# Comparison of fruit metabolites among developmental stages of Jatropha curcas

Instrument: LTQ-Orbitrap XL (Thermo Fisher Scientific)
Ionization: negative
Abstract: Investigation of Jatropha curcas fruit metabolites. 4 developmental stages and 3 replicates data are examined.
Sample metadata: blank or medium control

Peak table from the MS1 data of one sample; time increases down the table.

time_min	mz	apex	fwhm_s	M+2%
9.92	1197.647	3.2e4	16	-
9.95	206.972	5.1e4	64	-
9.95	878.331	4.1e4	14	-
9.95	252.996	4.0e4	69	-
9.95	417.092	2.9e4	16	-
9.98	577.680	5.8e4	12	-
9.98	1162.673	5.2e4	87	-
9.98	348.109	5.2e4	42	-
9.98	1181.432	3.9e4	35	-
10.04	577.517	3.7e4	11	-
10.04	198.023	3.6e4	37	-
10.07	866.298	5.3e4	27	-
10.07	188.710	5.3e4	628	-
10.07	188.737	3.1e4	21	-
10.09	147.030	3.9e4	21	-
10.09	577.498	3.9e4	28	-
10.18	577.224	5.5e4	11	-
10.18	964.504	4.4e4	19	-
10.18	577.381	3.3e4	12	-
10.18	304.099	2.4e4	11	-
10.21	577.371	4.0e4	12	-
10.27	220.966	5.2e4	44	-
10.27	1162.674	5.0e4	65	-
10.27	188.677	2.7e4	41	-
10.33	577.262	5.2e4	14	-
10.33	1324.649	4.1e4	18	-
10.36	128.035	2.9e4	32	-
10.39	927.283	3.6e4	19	-
10.39	242.051	3.3e4	18	-
10.39	577.040	3.2e4	19	-
10.39	124.980	2.9e4	21	-
10.42	412.100	4.4e4	42	-
10.42	1100.680	3.6e4	25	-
10.45	188.719	5.5e4	372	-
10.45	867.289	5.3e4	26	-
10.45	209.066	3.1e4	16	-
10.45	792.110	3.0e4	35	-
10.48	350.104	4.1e4	44	-
10.48	169.014	2.8e4	23	-
10.51	188.686	4.6e4	152	-
10.51	577.337	4.5e4	11	-
10.51	235.925	2.6e4	26	-
10.54	671.230	2.5e4	23	-
10.57	348.087	4.9e4	18	-
10.57	207.056	4.5e4	16	-
10.60	193.035	6.2e4	18	-
10.60	323.125	4.9e4	71	-
10.60	129.019	4.6e4	46	-
10.60	396.112	3.0e4	19	-
10.62	380.127	3.7e4	18	-
10.68	577.660	5.7e4	11	-
10.68	348.919	3.8e4	25	-
10.68	198.026	3.2e4	42	-
10.74	208.054	4.2e4	67	-
10.77	1181.435	5.7e4	41	-
10.77	700.209	5.5e4	64	-
10.80	220.965	6.1e4	72	-
10.83	577.107	5.2e4	18	-
10.83	1137.654	3.6e4	37	-
10.83	1100.677	2.9e4	7	-
10.89	135.030	2.3e4	21	-
10.92	178.977	4.3e4	48	-
10.92	577.020	4.0e4	12	-
10.92	577.188	3.2e4	14	-
10.92	577.061	3.0e4	9	-
10.95	113.024	5.4e4	127	-
10.95	417.092	4.6e4	12	-
10.98	577.092	3.0e4	12	-
11.01	1042.608	3.8e4	19	-
11.01	218.966	3.2e4	14	-
11.04	867.291	5.2e4	41	-
11.04	119.035	3.9e4	11	-
11.04	147.029	3.6e4	12	-
11.04	215.032	3.2e4	14	-
11.07	577.388	3.6e4	19	-
11.10	577.509	5.3e4	18	-
11.10	115.004	3.1e4	42	-
11.13	592.048	4.3e4	60	-
11.15	494.030	5.4e4	37	-
11.15	185.001	5.1e4	108	-
11.15	348.090	4.3e4	34	-
11.15	577.407	4.0e4	12	-
11.15	577.375	3.3e4	11	-
11.18	348.109	5.3e4	67	-
11.21	577.342	4.3e4	16	-
11.24	432.062	3.9e4	25	-
11.30	218.948	3.4e4	44	-
11.30	387.113	2.9e4	14	-
11.30	364.891	2.5e4	9	-
11.33	316.946	4.1e4	12	-
11.33	327.876	2.4e4	14	-
11.36	323.126	3.3e4	42	-
11.36	176.038	2.9e4	11	-
11.39	878.331	4.2e4	25	-
11.45	577.387	5.4e4	25	-
11.45	577.400	4.8e4	25	-
11.45	577.469	4.5e4	11	-
11.51	348.087	4.8e4	19	-
11.54	218.966	5.1e4	12	-
11.54	829.318	3.9e4	32	-
11.54	188.721	3.9e4	34	-
11.54	207.056	3.4e4	39	-
11.57	188.675	2.8e4	11	-
11.60	198.023	2.8e4	41	-
11.63	577.577	6.1e4	21	-
11.63	191.056	5.6e4	187	-
11.63	577.429	4.0e4	21	-
11.63	158.978	3.3e4	19	-
11.65	577.331	4.8e4	19	-
11.65	169.014	4.1e4	34	-
11.65	223.045	3.1e4	30	-
11.68	577.257	5.9e4	9	-
11.68	700.208	5.1e4	16	-
11.68	222.963	4.1e4	78	-
11.68	235.925	3.3e4	23	-
11.71	577.362	5.1e4	23	-
11.71	577.460	5.0e4	16	-
11.71	577.487	4.8e4	18	-
11.71	417.091	4.3e4	16	-
11.74	220.965	4.7e4	39	-
11.74	577.506	4.2e4	25	-
11.77	348.109	5.9e4	23	-
11.77	316.946	3.8e4	28	-
11.77	412.100	3.7e4	55	-
11.80	1137.651	3.0e4	14	-
11.80	188.676	2.7e4	19	-
11.80	198.030	2.6e4	16	-
11.83	117.019	4.9e4	16	-
11.83	1181.432	4.1e4	60	-
11.83	577.623	3.8e4	16	-
11.89	577.467	4.8e4	18	-
11.89	350.104	4.1e4	32	-
11.92	380.127	3.7e4	23	-
11.92	195.050	3.0e4	19	-
11.95	577.423	4.9e4	16	-
11.95	577.345	4.7e4	37	-
11.95	188.681	2.9e4	34	-
11.98	401.021	4.4e4	111	-
11.98	304.099	4.0e4	23	-
11.98	199.087	3.8e4	32	-
11.98	146.938	3.8e4	9	-
11.98	728.230	3.1e4	9	-
11.98	176.038	2.5e4	23	-
12.01	577.400	3.5e4	25	-
12.04	364.891	3.4e4	21	-
12.04	714.255	2.4e4	16	-
12.07	792.102	3.3e4	27	-
12.10	577.479	4.4e4	34	-
12.10	188.741	2.3e4	30	-
12.13	220.965	4.4e4	28	-
12.19	577.641	5.0e4	25	-
12.19	128.035	4.2e4	49	-
12.21	113.024	5.1e4	67	-
12.24	577.553	5.7e4	27	-
12.24	115.003	2.4e4	19	-
12.27	1137.656	3.7e4	12	-
12.30	577.300	3.1e4	28	-
12.33	577.156	4.6e4	11	-
12.33	380.127	2.9e4	11	-
12.39	387.113	5.2e4	19	-
12.39	1162.673	4.9e4	78	-
12.39	350.104	4.4e4	9	-
12.42	577.132	5.3e4	16	-
12.42	700.208	4.6e4	44	-
12.45	218.957	4.9e4	18	-
12.45	577.172	4.1e4	35	-
12.45	1041.605	3.4e4	25	-
12.45	198.027	3.1e4	37	-
12.45	586.081	2.7e4	12	-
12.48	964.503	4.2e4	37	-
12.48	169.014	3.8e4	39	-
12.51	193.035	6.1e4	28	-
12.51	577.281	3.5e4	11	-
12.54	199.085	4.7e4	21	-
12.54	577.410	4.4e4	19	-
12.54	299.019	4.3e4	39	-
12.54	577.197	3.4e4	18	-
12.57	188.672	2.4e4	21	-
12.63	188.708	5.5e4	838	-
12.63	577.245	4.7e4	25	-
12.63	380.127	3.5e4	16	-
12.63	321.173	3.5e4	16	-
12.63	188.680	2.9e4	12	-
12.66	348.109	6.0e4	60	-
12.66	350.104	3.8e4	23	-
12.69	316.946	4.2e4	26	-
12.69	796.359	2.7e4	9	-
12.71	878.332	3.9e4	62	-
12.74	188.708	5.3e4	721	-
12.74	1053.284	2.7e4	19	-
12.80	676.383	2.6e4	14	-
12.83	128.035	3.8e4	16	-
12.83	299.019	3.7e4	35	-
12.83	198.028	2.8e4	46	-
12.86	331.066	4.2e4	19	-
12.92	577.071	4.7e4	12	-
12.92	1100.682	4.6e4	11	-
12.92	147.029	3.0e4	14	-
12.92	316.946	2.6e4	18	-
12.95	1137.655	3.8e4	30	-
